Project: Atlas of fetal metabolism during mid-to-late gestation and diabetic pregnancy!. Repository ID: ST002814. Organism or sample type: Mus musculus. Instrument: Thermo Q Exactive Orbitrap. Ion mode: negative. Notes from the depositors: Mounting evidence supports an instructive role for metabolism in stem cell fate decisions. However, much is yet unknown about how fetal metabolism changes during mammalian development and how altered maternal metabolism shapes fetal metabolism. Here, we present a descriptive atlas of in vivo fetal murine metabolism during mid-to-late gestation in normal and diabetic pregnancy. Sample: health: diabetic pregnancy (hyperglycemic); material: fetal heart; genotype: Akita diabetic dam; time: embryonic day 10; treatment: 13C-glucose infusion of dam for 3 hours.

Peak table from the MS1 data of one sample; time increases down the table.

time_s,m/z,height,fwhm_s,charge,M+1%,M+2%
99,227.2365,2.4e6,13,-,-,-
99,226.2167,2.3e6,19,-,-,-
99,412.1885,1.9e6,19,-,-,-
99,145.0491,1.7e6,19,-,-,-
99,285.2060,1.6e6,24,-,-,-
99,239.1283,1.2e6,16,-,-,-
99,243.1962,1.2e6,16,-,-,-
99,276.2332,1.1e6,22,-,-,-
99,227.2941,7.3e5,19,-,-,-
99,209.1536,6.6e5,13,-,-,-
99,416.1424,6.2e5,24,-,-,-
99,274.0478,5.7e5,11,-,-,-
99,119.0487,5.7e5,19,-,-,-
99,269.1750,5.6e5,16,-,-,-
102,157.1220,5.7e7,13,1,8,-
102,417.1543,4.7e7,16,1,23,4
102,401.1594,8.3e6,19,1,22,-
102,211.1328,4.1e6,16,1,13,-
102,314.2693,3.9e6,19,1,24,-
102,312.2538,3.7e6,16,1,17,-
102,213.1485,2.7e6,16,-,-,-
102,169.1220,2.5e6,16,-,-,-
102,412.1753,1.8e6,22,1,34,-
102,229.1799,1.2e6,13,-,-,-
102,149.0229,1.1e6,24,-,-,-
102,198.1852,9.9e5,19,-,-,-
102,429.1545,9.1e5,19,-,-,-
102,308.2222,9.0e5,22,-,-,-
102,255.1596,8.2e5,22,-,-,-
102,215.1643,8.0e5,19,-,-,-
102,428.1700,7.6e5,19,-,-,-
102,330.2720,7.0e5,22,-,-,-
102,225.1489,6.7e5,16,-,-,-
102,329.2324,5.9e5,19,-,-,-
104,143.1063,2.6e8,13,1,8,-
104,155.1063,5.4e6,16,1,11,-
104,310.2382,2.7e6,24,1,23,-
104,199.1328,2.5e6,16,1,12,-
104,165.0395,2.3e6,16,-,-,-
104,227.1278,1.5e6,19,-,-,-
104,286.2743,1.4e6,24,-,-,-
104,460.1595,1.4e6,16,1,21,-
104,241.1439,1.0e6,24,-,-,-
104,903.4430,9.4e5,16,1,52,-
104,299.2213,7.2e5,22,-,-,-
104,500.2767,7.1e5,19,-,-,-
104,197.1172,6.8e5,19,-,-,-
104,249.1696,6.5e5,16,-,-,-
107,163.0751,4.1e7,13,1,11,-
107,233.0758,8.5e6,13,2,19,-
107,141.0907,6.1e6,13,1,11,36
107,185.1171,3.2e6,16,-,-,-
107,328.2482,2.5e6,16,-,-,-
107,433.1494,2.5e6,16,1,24,-
107,242.1752,2.4e6,11,-,-,-
107,467.1592,2.3e6,11,-,-,-
107,201.1484,1.1e6,16,-,-,-
107,151.0385,1.0e6,39,-,-,-
107,143.1270,8.0e5,16,-,-,-
107,580.3236,7.8e5,19,-,-,-
107,177.0908,5.8e5,13,-,-,-
107,149.1064,5.8e5,13,-,-,-
107,182.0082,5.4e5,16,-,-,-
110,148.9511,1.8e7,19,-,-,-
110,431.1334,6.7e6,16,1,24,-
110,170.1173,1.7e6,14,-,-,-
110,99.0437,1.6e6,16,-,-,-
110,465.1433,1.6e6,13,-,-,-
110,155.0699,1.5e6,19,-,-,-
110,142.0984,1.4e6,11,-,-,-
110,232.0678,1.4e6,14,2,23,-
110,213.1120,1.4e6,14,-,-,-
110,168.1016,1.2e6,11,-,-,-
110,159.1376,8.7e5,14,-,-,-
110,162.0183,7.7e5,14,-,-,-
110,556.3239,7.3e5,19,-,-,-
110,150.9469,6.3e5,16,-,-,-
112,129.0906,2.4e7,11,1,6,-
112,239.1756,5.1e6,11,1,13,-
112,227.1759,2.3e6,11,-,-,-
112,415.1387,2.2e6,24,-,-,-
112,341.2798,2.2e6,14,1,20,-
112,253.0712,1.5e6,14,-,-,-
112,173.1170,1.4e6,19,-,-,-
112,285.1255,1.2e6,8,-,-,-
112,201.1121,9.0e5,16,-,-,-
112,445.1129,7.5e5,14,-,-,-
112,183.1014,6.5e5,19,-,-,-
115,190.1437,1.4e7,8,-,-,-
115,129.0543,1.1e7,8,-,-,-
115,171.1013,4.6e6,14,-,-,-
115,207.0110,3.8e6,8,-,-,-
115,157.0856,3.6e6,11,1,8,-
115,159.1013,2.3e6,22,-,-,-
115,164.9767,2.3e6,11,-,-,-
115,127.0750,2.3e6,11,-,-,-
115,199.0964,2.1e6,11,-,-,-
115,271.1909,2.0e6,11,-,-,-
115,187.1327,1.6e6,24,-,-,-
115,145.0855,1.6e6,11,-,-,-
